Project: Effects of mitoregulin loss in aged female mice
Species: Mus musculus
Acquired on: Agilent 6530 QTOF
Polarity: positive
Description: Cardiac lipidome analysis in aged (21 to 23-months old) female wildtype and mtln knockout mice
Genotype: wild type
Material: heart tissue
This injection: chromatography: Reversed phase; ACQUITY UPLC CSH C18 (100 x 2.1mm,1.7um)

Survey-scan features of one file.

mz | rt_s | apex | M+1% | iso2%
221.112 | 50 | 2.2e6 | 15 | 5
348.211 | 50 | 1.6e5 | 21 | 10
460.255 | 50 | 1.3e5 | 22 | -
504.349 | 50 | 7.8e4 | 59 | -
238.100 | 51 | 7.0e5 | 13 | 32
526.364 | 51 | 3.6e5 | 63 | -
1051.716 | 51 | 3.9e4 | 62 | 23
567.364 | 51 | 3.5e4 | 33 | 17
336.569 | 51 | 3.4e4 | 63 | -
351.245 | 52 | 1.2e5 | 65 | -
133.077 | 52 | 6.6e4 | 10 | -
358.259 | 52 | 5.5e4 | 22 | -
463.803 | 52 | 4.9e4 | 56 | -
372.222 | 52 | 4.5e4 | 42 | -
548.376 | 52 | 3.7e4 | 65 | -
441.790 | 53 | 7.3e5 | 51 | -
882.572 | 53 | 3.3e5 | 49 | 13
224.086 | 53 | 1.3e5 | 12 | 33
743.434 | 53 | 9.2e4 | 40 | 10
294.863 | 54 | 4.1e4 | 66 | -
419.777 | 55 | 9.0e4 | 48 | -
257.185 | 55 | 3.7e4 | - | -
574.287 | 55 | 3.6e4 | 29 | -
430.245 | 55 | 5.3e5 | 21 | 4
513.354 | 55 | 9.5e4 | - | -
598.382 | 55 | 6.8e4 | 74 | -
641.438 | 57 | 4.3e4 | 36 | -
399.267 | 57 | 4.0e4 | - | -
513.811 | 60 | 9.2e4 | 21 | -
655.400 | 61 | 5.8e4 | 83 | -
205.079 | 62 | 5.0e5 | 12 | 5
713.424 | 62 | 4.5e5 | 38 | 9
357.216 | 62 | 1.2e5 | 40 | -
583.380 | 62 | 6.6e5 | 68 | -
389.255 | 62 | 1.7e5 | 70 | -
1165.748 | 62 | 8.8e4 | 64 | 25
234.178 | 62 | 3.8e4 | 31 | -
605.392 | 62 | 3.2e4 | 69 | -
467.348 | 62 | 3.1e4 | 30 | -
561.366 | 63 | 7.3e4 | 65 | -
228.196 | 63 | 6.6e4 | - | -
398.771 | 63 | 4.8e4 | 15 | -
505.325 | 65 | 8.7e4 | 27 | 5
504.330 | 65 | 8.6e4 | - | -
252.166 | 65 | 5.1e4 | 31 | -
698.390 | 65 | 3.9e4 | 47 | 13
667.952 | 67 | 8.4e4 | 80 | -
445.638 | 67 | 1.0e5 | 81 | -
711.407 | 67 | 3.2e4 | 40 | -
462.812 | 68 | 4.6e4 | 54 | -
446.305 | 69 | 3.6e4 | - | -
668.955 | 69 | 3.0e4 | 9 | -
472.291 | 69 | 5.4e4 | 27 | -
453.168 | 70 | 2.5e5 | 24 | 10
514.318 | 70 | 5.6e4 | 28 | -
650.289 | 70 | 4.3e4 | 39 | -
638.289 | 71 | 5.3e4 | 39 | 41
652.299 | 71 | 4.5e4 | 38 | 42
503.323 | 72 | 2.9e5 | - | -
867.374 | 73 | 3.4e5 | 52 | 21
432.239 | 74 | 6.6e6 | 27 | 5
415.213 | 74 | 5.8e6 | 27 | 5
846.445 | 74 | 2.0e6 | 54 | 17
397.201 | 74 | 5.3e4 | 28 | -
295.117 | 74 | 5.2e4 | 17 | 5
502.318 | 74 | 7.3e5 | - | -
516.333 | 74 | 3.3e5 | 32 | 7
119.085 | 74 | 1.3e5 | 10 | -
281.138 | 74 | 8.3e4 | 17 | -
488.301 | 74 | 7.5e4 | 30 | 7
851.400 | 75 | 2.0e5 | 50 | 14
996.602 | 75 | 1.6e5 | 54 | 17
498.805 | 76 | 1.9e5 | 57 | -
460.270 | 81 | 1.1e5 | 27 | -
724.968 | 83 | 1.7e5 | 89 | -
786.504 | 83 | 9.5e4 | 43 | 40
394.756 | 83 | 4.1e4 | 39 | -
483.648 | 84 | 1.3e5 | 85 | -
393.756 | 84 | 9.8e4 | 48 | -
755.469 | 87 | 3.4e4 | 45 | 13
437.194 | 89 | 1.1e5 | 24 | 5
604.402 | 90 | 3.0e4 | 72 | -
334.179 | 92 | 8.9e4 | 18 | 35
567.365 | 96 | 1.3e5 | 32 | 7
640.395 | 102 | 2.8e5 | 74 | -
427.266 | 102 | 6.1e4 | 74 | -
437.374 | 103 | 7.5e4 | 27 | 5
433.178 | 104 | 6.0e4 | 25 | 33
450.204 | 104 | 5.3e4 | 27 | 35
372.311 | 104 | 3.6e4 | 23 | -
568.344 | 106 | 3.4e4 | - | -
850.544 | 108 | 2.5e5 | 48 | 13
425.776 | 108 | 1.3e5 | 53 | -
540.363 | 108 | 3.9e4 | - | -
540.031 | 111 | 3.0e4 | - | -
617.358 | 114 | 1.1e5 | 33 | 37
535.346 | 114 | 9.5e4 | 61 | -
398.327 | 116 | 4.8e4 | 26 | 5
519.828 | 119 | 3.1e4 | 23 | -
520.338 | 120 | 8.8e4 | 25 | 5
